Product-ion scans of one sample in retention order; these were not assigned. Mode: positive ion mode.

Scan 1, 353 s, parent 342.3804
165.096 / 25
184.206 / 35
186.221 / 49
202.217 / 100

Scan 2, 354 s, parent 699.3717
87.041 / 37
89.059 / 56
131.077 / 38
133.087 / 100
144.074 / 72
174.073 / 49
177.113 / 57
361.181 / 46
537.301 / 52
578.802 / 35
589.276 / 36

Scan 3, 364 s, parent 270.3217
98.978 / 15
102.127 / 14
106.980 / 15
186.222 / 100
187.223 / 48

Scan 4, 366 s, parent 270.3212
85.103 / 6
102.129 / 12
184.203 / 8
186.221 / 100
187.228 / 6

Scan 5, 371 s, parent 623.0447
89.060 / 6
133.085 / 6
144.076 / 4
289.947 / 5
291.942 / 4
331.954 / 9
351.961 / 8
373.963 / 4
393.969 / 21
413.976 / 11
415.973 / 10
455.989 / 19
457.984 / 5
475.992 / 16
477.990 / 38
478.985 / 5
540.007 / 100
541.005 / 14
558.019 / 30

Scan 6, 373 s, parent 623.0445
89.058 / 5
248.986 / 4
289.940 / 5
311.950 / 5
331.954 / 10
333.949 / 5
351.957 / 7
353.952 / 5
393.971 / 17
395.966 / 6
413.977 / 12
415.976 / 13
455.987 / 18
457.985 / 7
475.993 / 18
477.989 / 42
540.006 / 100
541.010 / 14
558.018 / 35
559.027 / 5

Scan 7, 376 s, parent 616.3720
89.061 / 30
102.068 / 32
133.086 / 100
168.105 / 34
177.111 / 86
188.104 / 43
279.822 / 26
365.863 / 21
508.860 / 23
525.288 / 28
598.379 / 27
613.341 / 27

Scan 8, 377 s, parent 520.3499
86.100 / 6
89.054 / 5
104.107 / 47
125.000 / 17
165.091 / 5
166.064 / 5
167.069 / 5
184.073 / 100
185.079 / 14
449.266 / 5
502.327 / 9

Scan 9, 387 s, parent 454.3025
67.054 / 7
83.086 / 9
95.087 / 20
97.100 / 9
98.984 / 37
107.087 / 6
109.102 / 16
119.084 / 7
121.103 / 6
147.110 / 7
155.010 / 46
173.020 / 14
175.113 / 8
189.124 / 5
191.178 / 5
229.046 / 5
282.280 / 21
313.274 / 100
314.274 / 29
434.066 / 5

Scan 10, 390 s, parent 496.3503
86.097 / 8
104.107 / 35
125.001 / 12
184.073 / 100
185.076 / 5

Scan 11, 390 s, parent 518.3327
95.083 / 5
104.107 / 48
118.992 / 5
146.980 / 21
167.102 / 5
217.081 / 10
313.276 / 23
314.278 / 10
415.217 / 5
459.248 / 100
460.251 / 31
461.254 / 6
515.368 / 6
518.331 / 7

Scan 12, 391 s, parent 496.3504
86.097 / 13
104.107 / 35
125.000 / 12
184.073 / 100
185.076 / 8

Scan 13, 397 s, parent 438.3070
84.081 / 5
98.985 / 5
155.012 / 5
266.284 / 100
267.289 / 24
284.295 / 25
285.299 / 4
420.290 / 5

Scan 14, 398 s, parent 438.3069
84.082 / 10
155.010 / 8
266.285 / 100
267.286 / 35
284.295 / 24
285.297 / 5
364.258 / 13
420.289 / 10

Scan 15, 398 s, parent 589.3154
73.028 / 6
133.085 / 8
177.116 / 5
180.101 / 29
181.106 / 6
271.146 / 4
297.114 / 4
299.140 / 100
300.143 / 36
303.169 / 19
304.173 / 5
366.958 / 4
464.225 / 8
465.228 / 10

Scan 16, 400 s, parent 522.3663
86.097 / 8
104.107 / 33
125.000 / 6
184.073 / 100
185.076 / 7
504.347 / 6

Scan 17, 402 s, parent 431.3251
81.070 / 6
85.065 / 5
95.085 / 4
105.069 / 5
107.086 / 7
109.101 / 6
113.059 / 6
119.085 / 6
121.101 / 10
131.085 / 5
133.100 / 10
145.102 / 9
147.117 / 18
157.102 / 37
159.116 / 24
160.120 / 7
161.134 / 4
163.113 / 4
171.116 / 9
173.130 / 6
175.110 / 12
185.134 / 5
197.134 / 8
211.149 / 8
213.169 / 5
225.164 / 5
253.196 / 95
254.200 / 18
255.206 / 5
269.189 / 6
271.206 / 100
272.210 / 23
355.266 / 7
356.271 / 4
413.308 / 8
414.309 / 5

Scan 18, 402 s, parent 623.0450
331.956 / 11
351.959 / 8
393.967 / 14
395.970 / 5
413.978 / 6
415.971 / 7
455.988 / 15
475.994 / 22
477.989 / 31
540.005 / 100
541.007 / 13
558.016 / 27

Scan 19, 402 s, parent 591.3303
180.103 / 33
299.139 / 30
300.143 / 5
301.155 / 100
302.159 / 16
303.170 / 14
304.179 / 9
466.228 / 7

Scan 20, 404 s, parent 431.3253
93.071 / 7
107.084 / 8
109.101 / 8
113.061 / 6
117.069 / 4
119.084 / 5
121.100 / 16
123.119 / 4
131.087 / 10
133.101 / 10
143.086 / 7
145.102 / 20
147.117 / 25
148.119 / 6
157.101 / 30
159.117 / 29
160.119 / 4
161.132 / 8
171.117 / 11
173.133 / 6
175.112 / 16
183.114 / 4
185.131 / 6
197.133 / 14
213.161 / 8
253.195 / 100
254.200 / 20
255.209 / 13
256.219 / 5
271.205 / 76
272.210 / 14
273.219 / 10
355.258 / 6
413.305 / 15
414.315 / 5

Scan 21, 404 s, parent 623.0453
208.965 / 5
331.954 / 6
351.963 / 5
353.953 / 5
373.964 / 5
393.969 / 12
413.978 / 15
415.971 / 10
455.991 / 14
457.975 / 5
475.997 / 22
477.989 / 41
478.991 / 5
540.006 / 100
541.006 / 9
558.013 / 18

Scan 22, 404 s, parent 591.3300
89.060 / 5
180.102 / 40
181.106 / 7
299.140 / 19
301.155 / 100
302.159 / 15
303.170 / 11
466.233 / 14
467.239 / 8

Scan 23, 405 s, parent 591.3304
124.075 / 5
144.076 / 6
180.101 / 27
273.169 / 5
299.142 / 6
300.143 / 8
301.156 / 100
302.156 / 12
303.171 / 13
466.237 / 6

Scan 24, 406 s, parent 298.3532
140.921 / 12
154.939 / 9
156.173 / 10
158.191 / 88
184.206 / 21
186.221 / 100
187.222 / 11
194.948 / 7
198.913 / 8

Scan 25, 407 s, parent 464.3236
95.083 / 7
98.982 / 10
155.011 / 11
163.051 / 5
165.093 / 6
292.300 / 100
293.303 / 27
310.308 / 31
311.316 / 11
402.870 / 5
446.308 / 7

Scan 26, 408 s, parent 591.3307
180.102 / 33
181.105 / 4
301.155 / 100
302.157 / 17
303.170 / 17
466.230 / 11

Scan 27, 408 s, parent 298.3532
105.070 / 13
119.087 / 16
158.190 / 81
158.926 / 13
159.182 / 15
186.223 / 100

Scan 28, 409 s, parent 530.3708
86.096 / 5
104.107 / 24
146.982 / 9
469.264 / 10
471.284 / 100
472.295 / 28
473.298 / 7

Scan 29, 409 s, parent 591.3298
102.068 / 4
104.107 / 6
177.113 / 5
180.102 / 45
273.160 / 5
301.156 / 100
302.160 / 30
303.168 / 20
304.172 / 10
466.236 / 14
467.244 / 6
471.277 / 5

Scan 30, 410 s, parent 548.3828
86.097 / 8
104.107 / 41
125.005 / 7
175.083 / 5
184.073 / 100
258.108 / 7

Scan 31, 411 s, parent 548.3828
86.095 / 16
89.058 / 8
104.107 / 39
124.999 / 17
184.073 / 100
185.077 / 9
291.078 / 4
502.262 / 5
530.351 / 5

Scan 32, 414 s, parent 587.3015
54.898 / 6
104.106 / 7
180.102 / 21
181.101 / 6
279.820 / 6
297.124 / 5
299.138 / 100
300.150 / 11
301.154 / 42
302.156 / 10
464.112 / 5
464.219 / 9
465.224 / 6

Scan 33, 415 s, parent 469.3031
58.963 / 4
97.099 / 5
98.983 / 61
116.995 / 6
155.011 / 100
163.113 / 5
173.024 / 15
229.050 / 7
421.269 / 19
422.278 / 4

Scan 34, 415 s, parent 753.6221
109.101 / 6
136.119 / 5
149.133 / 5
163.149 / 7
195.140 / 8
203.179 / 4
209.155 / 4
223.167 / 5
237.183 / 4
249.185 / 9
263.203 / 6
323.274 / 9
341.283 / 14
342.287 / 6
359.294 / 100
360.298 / 30

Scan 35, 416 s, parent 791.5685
359.295 / 4
415.254 / 28
416.252 / 9
433.262 / 70
434.260 / 9
451.272 / 100
452.276 / 34
453.280 / 5

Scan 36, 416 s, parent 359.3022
67.055 / 8
79.054 / 17
81.071 / 54
91.053 / 15
93.070 / 45
95.086 / 73
105.070 / 29
107.085 / 100
109.065 / 12
109.101 / 63
110.105 / 10
119.085 / 30
121.102 / 87
123.081 / 9
123.117 / 28
133.102 / 24
135.116 / 91
136.120 / 11
145.099 / 12
147.117 / 17
149.095 / 10
149.133 / 57
151.114 / 20
153.092 / 9
159.116 / 15
161.134 / 24
163.148 / 34
167.106 / 8
173.131 / 8
175.148 / 27
177.127 / 17
177.164 / 13
189.163 / 13
195.139 / 23
203.179 / 12
323.273 / 13

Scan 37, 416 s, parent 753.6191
135.117 / 6
149.132 / 8
163.149 / 6
177.163 / 4
181.123 / 5
191.180 / 4
195.138 / 6
209.152 / 6
249.187 / 6
323.273 / 10
341.284 / 17
359.295 / 100
360.299 / 26
361.304 / 5

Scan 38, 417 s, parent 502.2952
397.242 / 22
398.245 / 6
415.253 / 44
416.258 / 12
433.263 / 72
434.265 / 19
451.273 / 100
452.278 / 34

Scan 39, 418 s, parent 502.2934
397.242 / 25
415.251 / 52
416.256 / 18
433.263 / 82
434.268 / 20
451.274 / 100
452.276 / 32
499.375 / 6

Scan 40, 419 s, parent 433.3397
81.072 / 11
85.065 / 7
93.070 / 5
105.068 / 10
107.087 / 11
113.058 / 13
133.103 / 21
135.119 / 10
145.099 / 6
146.102 / 7
147.116 / 38
149.133 / 10
159.118 / 20
161.134 / 11
173.134 / 9
179.036 / 7
187.150 / 6
189.166 / 6
196.062 / 6
199.143 / 9
213.169 / 6
227.179 / 6
255.211 / 91
256.213 / 27
273.223 / 100
274.226 / 23
275.226 / 6
322.270 / 5
357.276 / 7
381.144 / 5
397.310 / 5
415.245 / 5
415.315 / 9
416.316 / 6

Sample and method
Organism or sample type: Homo sapiens
MS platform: maXis
Preparation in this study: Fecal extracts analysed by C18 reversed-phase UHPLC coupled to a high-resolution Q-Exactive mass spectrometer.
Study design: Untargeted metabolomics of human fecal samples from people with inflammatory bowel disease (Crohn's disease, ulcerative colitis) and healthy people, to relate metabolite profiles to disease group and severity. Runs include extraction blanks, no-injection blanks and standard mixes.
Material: feces
Clinical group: Crohn's disease
Project: IBD Severity Part 2 Human Samples
Accession: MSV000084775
